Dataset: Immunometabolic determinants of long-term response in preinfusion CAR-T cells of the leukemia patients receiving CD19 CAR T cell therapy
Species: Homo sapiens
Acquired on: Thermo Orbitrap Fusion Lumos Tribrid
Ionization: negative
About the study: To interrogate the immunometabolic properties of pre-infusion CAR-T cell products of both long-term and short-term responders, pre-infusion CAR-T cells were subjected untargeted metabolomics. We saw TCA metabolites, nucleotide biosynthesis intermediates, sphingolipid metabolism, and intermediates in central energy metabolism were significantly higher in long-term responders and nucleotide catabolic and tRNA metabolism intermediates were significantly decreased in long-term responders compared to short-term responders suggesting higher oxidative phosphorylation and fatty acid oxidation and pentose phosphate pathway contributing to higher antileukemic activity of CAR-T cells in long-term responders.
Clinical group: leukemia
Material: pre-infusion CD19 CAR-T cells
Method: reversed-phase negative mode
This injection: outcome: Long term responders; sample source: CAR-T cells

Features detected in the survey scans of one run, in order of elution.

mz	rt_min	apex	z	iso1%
669.0183	10.56	7.6e4	-	-
253.0105	10.56	6.8e4	-	-
462.9848	10.56	6.5e4	-	-
591.0288	10.56	6.4e4	-	-
390.9837	10.56	6.4e4	-	-
433.0295	10.56	6.3e4	-	-
573.0197	10.56	6.3e4	-	-
429.0370	10.56	6.2e4	-	-
244.9848	10.56	5.5e4	-	-
515.0526	10.56	5.2e4	-	-
343.1406	10.57	8.2e4	-	-
312.8367	10.57	8.2e4	-	-
137.8922	10.57	5.3e4	-	-
201.6856	10.59	3.7e5	-	-
808.2858	10.60	1.5e5	-	-
201.0717	10.60	1.4e5	-	-
609.0400	10.60	5.0e4	-	-
178.2931	10.61	1.3e5	-	-
233.0048	10.61	6.8e4	-	-
665.0426	10.61	6.0e4	-	-
114.9343	10.63	1.9e5	-	-
202.4723	10.65	2.6e5	-	-
201.0004	10.65	6.5e4	-	-
212.9109	10.65	5.6e4	-	-
269.0039	10.66	7.7e4	-	-
414.9845	10.66	7.5e4	-	-
599.0360	10.66	7.2e4	-	-
255.0267	10.66	6.2e4	-	-
194.9072	10.66	5.5e4	-	-
328.9863	10.67	7.1e4	-	-
242.9876	10.67	6.5e4	-	-
254.9876	10.67	5.6e4	-	-
201.3524	10.71	3.9e5	-	-
202.8091	10.71	3.5e5	-	-
202.1058	10.71	3.3e5	-	-
808.3129	10.71	2.6e5	-	-
316.9861	10.71	1.0e5	-	-
527.0352	10.71	7.6e4	-	-
523.0222	10.71	6.9e4	-	-
621.0394	10.71	5.8e4	-	-
559.0417	10.71	5.7e4	-	-
464.9816	10.71	5.1e4	-	-
114.9343	10.72	1.8e5	-	-
565.0123	10.72	1.8e5	-	-
201.0729	10.72	1.1e5	-	-
651.0278	10.72	1.1e5	-	-
605.0058	10.72	8.3e4	-	-
617.0259	10.72	7.4e4	-	-
343.1407	10.72	7.1e4	-	-
743.0353	10.72	6.3e4	-	-
299.0136	10.72	6.3e4	-	-
649.0337	10.72	6.2e4	-	-
589.0326	10.72	5.9e4	-	-
132.9918	10.72	5.4e4	-	-
483.0276	10.72	5.4e4	-	-
391.0205	10.72	5.1e4	-	-
457.0311	10.72	5.0e4	-	-
647.0160	10.73	1.2e5	-	-
643.0413	10.73	9.7e4	-	-
545.0259	10.73	8.8e4	-	-
244.9852	10.73	6.6e4	-	-
236.9963	10.73	6.5e4	-	-
201.6859	10.74	2.2e5	-	-
555.0085	10.74	1.8e5	-	-
523.0025	10.74	1.7e5	-	-
601.0308	10.74	1.7e5	-	-
597.0190	10.74	1.5e5	-	-
499.0036	10.74	1.5e5	-	-
434.9902	10.74	1.5e5	-	-
458.9902	10.74	1.4e5	-	-
629.0252	10.74	1.4e5	-	-
535.0224	10.74	1.4e5	-	-
633.0367	10.74	1.3e5	-	-
478.9966	10.74	1.3e5	-	-
637.0122	10.74	1.3e5	-	-
518.9904	10.74	1.2e5	-	-
581.0067	10.74	1.1e5	-	-
476.9996	10.74	1.1e5	-	-
661.0319	10.74	1.0e5	-	-
525.0191	10.74	1.0e5	-	-
577.0125	10.74	1.0e5	-	-
402.9841	10.74	9.2e4	-	-
571.0037	10.74	9.0e4	-	-
595.0229	10.74	9.0e4	-	-
693.0371	10.74	8.9e4	-	-
593.0070	10.74	8.5e4	-	-
675.0464	10.74	8.3e4	-	-
607.0228	10.74	8.1e4	-	-
559.0029	10.74	7.9e4	-	-
438.9843	10.74	7.7e4	-	-
625.0130	10.74	7.7e4	-	-
282.9819	10.74	6.2e4	-	-
591.0104	10.74	6.1e4	-	-
462.9848	10.74	5.9e4	-	-
639.0292	10.74	5.9e4	-	-
669.0179	10.74	5.7e4	-	-
657.0203	10.74	5.6e4	-	-
697.0478	10.74	5.4e4	-	-
623.0174	10.74	5.3e4	-	-
595.0019	10.74	5.3e4	-	-
